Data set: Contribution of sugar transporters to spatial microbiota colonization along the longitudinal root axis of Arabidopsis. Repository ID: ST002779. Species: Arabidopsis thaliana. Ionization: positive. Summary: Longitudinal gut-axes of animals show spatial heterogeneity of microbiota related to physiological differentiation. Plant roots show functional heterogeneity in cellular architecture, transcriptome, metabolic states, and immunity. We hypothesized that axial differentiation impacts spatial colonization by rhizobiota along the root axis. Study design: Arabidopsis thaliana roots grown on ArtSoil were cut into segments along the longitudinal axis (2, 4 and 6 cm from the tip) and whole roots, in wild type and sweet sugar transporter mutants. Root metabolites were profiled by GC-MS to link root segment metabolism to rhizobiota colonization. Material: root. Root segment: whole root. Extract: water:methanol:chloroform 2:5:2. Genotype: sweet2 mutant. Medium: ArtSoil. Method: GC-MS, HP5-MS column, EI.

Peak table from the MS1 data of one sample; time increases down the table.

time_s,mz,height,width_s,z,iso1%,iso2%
872,376.1,1.9e3,2,1,35,-
872,263.1,1.4e4,2,-,-,-
872,89.0,1.4e4,2,1,12,-
872,231.1,1.1e4,2,-,-,-
872,190.0,1.0e4,2,-,-,-
872,291.1,1.0e4,2,-,-,-
872,202.1,1.0e4,2,-,-,-
872,221.1,7.1e3,2,-,-,-
872,334.1,6.8e3,2,-,-,-
872,163.0,6.5e3,2,1,17,13
872,262.1,6.4e3,2,-,-,-
872,203.1,5.9e3,2,-,-,-
872,244.1,5.6e3,2,-,-,-
872,84.0,5.5e3,2,-,-,-
872,114.0,5.5e3,2,-,-,-
872,333.1,5.2e3,2,-,-,-
872,216.1,5.2e3,2,-,-,-
872,230.1,5.1e3,2,-,-,-
872,214.1,3.9e3,2,-,-,-
872,232.0,3.7e3,2,-,-,-
872,330.1,3.7e3,2,-,-,-
872,318.1,3.6e3,3,-,-,-
872,142.0,3.5e3,3,-,-,-
872,332.1,3.4e3,2,-,-,-
872,235.1,3.4e3,2,1,27,20
872,242.0,3.1e3,2,-,-,-
872,159.0,2.9e3,3,-,-,-
872,260.1,2.4e3,2,-,-,-
872,303.1,2.4e3,2,-,-,-
872,144.0,2.3e3,3,-,-,-
872,265.1,2.2e3,2,-,-,-
872,233.0,2.0e3,3,-,-,-
872,222.0,1.9e3,2,-,-,-
872,200.0,1.8e3,3,-,-,-
872,393.1,1.7e3,2,1,39,-
872,201.1,1.2e4,2,-,-,-
872,175.0,7.9e3,3,-,-,-
872,256.1,6.3e3,2,-,-,-
872,116.0,5.0e3,3,-,-,-
872,143.0,5.0e3,4,-,-,-
872,288.1,4.6e3,3,-,-,-
872,305.1,4.5e3,2,-,-,-
872,264.1,4.4e3,2,-,-,-
872,276.1,4.2e3,2,-,-,-
872,177.0,4.2e3,2,1,21,-
872,319.1,4.1e3,2,-,-,-
872,302.1,3.3e3,2,-,-,-
872,113.0,2.4e3,4,-,-,-
872,554.3,2.1e3,2,-,-,-
872,464.2,1.9e3,2,-,-,-
872,88.0,1.8e3,2,-,-,-
872,320.1,1.8e3,2,-,-,-
872,569.3,1.7e3,2,1,42,-
872,198.0,1.7e3,2,-,-,-
872,390.1,1.6e3,2,-,-,-
872,161.0,2.1e3,2,-,-,-
872,270.0,1.7e3,2,-,-,-
874,228.0,3.0e3,2,-,-,-
875,301.1,2.8e3,2,-,-,-
875,348.1,1.7e3,2,-,-,-
875,220.1,8.9e3,2,-,-,-
875,271.0,2.8e3,2,-,-,-
875,305.1,1.4e4,2,-,-,-
875,306.1,5.2e3,3,-,-,-
875,435.2,4.1e3,2,1,39,25
875,361.1,3.2e3,2,1,36,-
875,345.1,3.1e3,2,-,-,-
875,375.1,2.5e3,2,-,-,-
875,271.1,2.5e3,2,-,-,-
875,233.0,2.4e3,3,-,-,-
875,169.0,2.3e3,2,-,-,-
875,161.0,2.0e3,3,-,-,-
876,157.0,1.4e4,2,-,-,-
876,276.1,7.4e3,2,-,-,-
876,158.0,6.5e3,2,-,-,-
876,229.1,6.1e3,3,-,-,-
876,230.1,4.7e3,2,-,-,-
876,86.0,4.4e3,2,-,-,-
876,155.0,2.9e3,2,-,-,-
876,466.2,2.7e3,3,-,-,-
876,141.0,2.6e3,3,-,-,-
876,197.0,2.2e3,2,-,-,-
876,451.2,1.9e3,1,1,25,19
876,406.1,1.9e3,2,-,-,-
876,227.0,1.8e3,2,-,-,-
876,130.0,1.4e4,2,-,-,-
876,174.0,1.2e4,2,-,-,-
876,258.1,1.2e4,2,-,-,-
876,72.1,1.1e4,2,-,-,-
876,317.1,1.0e4,2,-,-,-
876,116.0,9.5e3,2,-,-,-
876,101.0,9.2e3,3,-,-,-
876,132.0,9.0e3,2,-,-,-
876,259.1,8.6e3,2,-,-,-
876,99.1,7.9e3,2,-,-,-
876,159.0,7.6e3,2,-,-,-
876,143.0,7.4e3,3,-,-,-
876,203.0,7.0e3,2,-,-,-
876,102.0,6.9e3,2,-,-,-
876,115.0,6.5e3,2,-,-,-
876,246.1,6.3e3,2,-,-,-
876,186.1,5.4e3,2,-,-,-
876,215.1,5.4e3,2,-,-,-
876,242.1,5.1e3,2,-,-,-
876,302.1,4.4e3,2,-,-,-
876,289.1,4.1e3,2,-,-,-
876,315.1,4.0e3,1,-,-,-
876,113.0,3.4e3,3,-,-,-
876,314.1,3.2e3,2,-,-,-
876,156.0,2.8e3,3,-,-,-
876,304.1,2.8e3,2,-,-,-
876,329.1,2.8e3,2,-,-,-
876,144.0,2.8e3,2,-,-,-
876,199.0,2.5e3,2,-,-,-
876,273.1,2.1e3,2,-,-,-
876,185.0,2.0e3,2,-,-,-
876,341.1,1.9e3,2,-,-,-
876,213.0,1.6e3,2,-,-,-
876,269.0,1.6e3,2,-,-,-
876,172.1,1.5e4,2,-,-,-
876,202.1,1.3e4,2,-,-,-
876,303.1,6.7e3,2,-,-,-
876,318.1,5.6e3,2,-,-,-
876,288.1,5.5e3,2,-,-,-
876,216.1,5.1e3,3,-,-,-
876,260.1,4.8e3,2,-,-,-
876,257.1,3.4e3,2,-,-,-
876,135.0,3.4e3,3,-,-,-
876,200.0,3.2e3,2,-,-,-
876,285.0,2.0e3,2,-,-,-
876,241.1,1.9e3,2,-,-,-
876,176.0,1.7e3,3,-,-,-
876,272.0,1.6e3,3,-,-,-
876,134.0,4.6e3,3,-,-,-
876,142.0,3.5e3,3,-,-,-
876,145.0,3.4e3,3,-,-,-
876,198.0,3.3e3,3,-,-,-
876,70.0,3.0e3,3,-,-,-
876,214.1,2.8e3,2,-,-,-
876,128.0,2.5e3,3,-,-,-
876,208.0,2.4e3,3,-,-,-
876,256.1,2.3e3,3,-,-,-
876,270.0,1.9e3,3,-,-,-
877,335.1,9.8e3,3,-,-,-
877,231.1,8.0e3,3,-,-,-
877,221.1,7.0e3,3,1,22,-
877,175.0,6.8e3,3,-,-,-
877,336.1,5.1e3,3,-,-,-
877,163.0,4.0e3,3,-,-,-
877,232.0,2.9e3,3,-,-,-
877,263.1,1.4e4,2,-,-,-
877,89.0,1.3e4,3,1,12,-
877,114.0,8.1e3,2,-,-,-
877,84.0,7.3e3,3,-,-,-
877,291.1,4.6e3,3,-,-,-
877,264.1,4.4e3,2,-,-,-
877,350.1,3.6e3,2,1,32,19
877,300.1,2.4e3,2,-,-,-
877,170.0,2.3e3,3,-,-,-
877,265.1,2.2e3,2,-,-,-
877,337.1,2.1e3,2,-,-,-
877,268.1,1.7e3,2,-,-,-
877,376.1,3.6e3,2,-,-,-
877,464.2,2.8e3,2,1,43,-
877,390.2,2.3e3,2,-,-,-
877,177.0,2.1e3,3,-,-,-
877,554.3,3.8e3,2,1,48,-
877,82.0,2.1e3,2,-,-,-
878,403.1,4.2e3,2,-,-,-
878,503.2,3.8e3,2,1,50,-
879,428.2,1.3e4,2,1,42,28
879,404.2,2.0e3,2,-,-,-
879,160.0,5.8e3,2,-,-,-
879,320.1,4.8e3,2,-,-,-
880,303.0,2.5e3,2,-,-,-
881,236.0,1.8e3,2,-,-,-
882,295.1,1.0e4,2,1,31,13
882,287.1,2.0e3,2,-,-,-
882,146.1,5.2e3,3,-,-,-
885,84.0,5.9e3,3,-,-,-
885,107.0,3.4e3,2,-,-,-
885,273.1,1.9e3,2,-,-,-
885,96.0,1.8e3,3,-,-,-
885,169.0,1.1e4,2,-,-,-
885,260.1,1.0e4,2,-,-,-
885,242.1,1.0e4,2,-,-,-
885,259.1,8.6e3,2,-,-,-
885,448.2,8.3e3,2,-,-,-
885,240.1,8.1e3,2,-,-,-
885,87.0,7.8e3,2,-,-,-
885,88.0,7.6e3,2,-,-,-
885,99.0,7.4e3,2,-,-,-
885,151.0,7.2e3,2,-,-,-
885,257.1,5.5e3,2,-,-,-
885,316.1,5.5e3,2,-,-,-
885,433.2,4.6e3,2,-,-,-
885,97.0,4.6e3,2,-,-,-
885,61.0,4.5e3,3,-,-,-
885,393.2,4.2e3,2,-,-,-
885,272.1,3.4e3,2,-,-,-
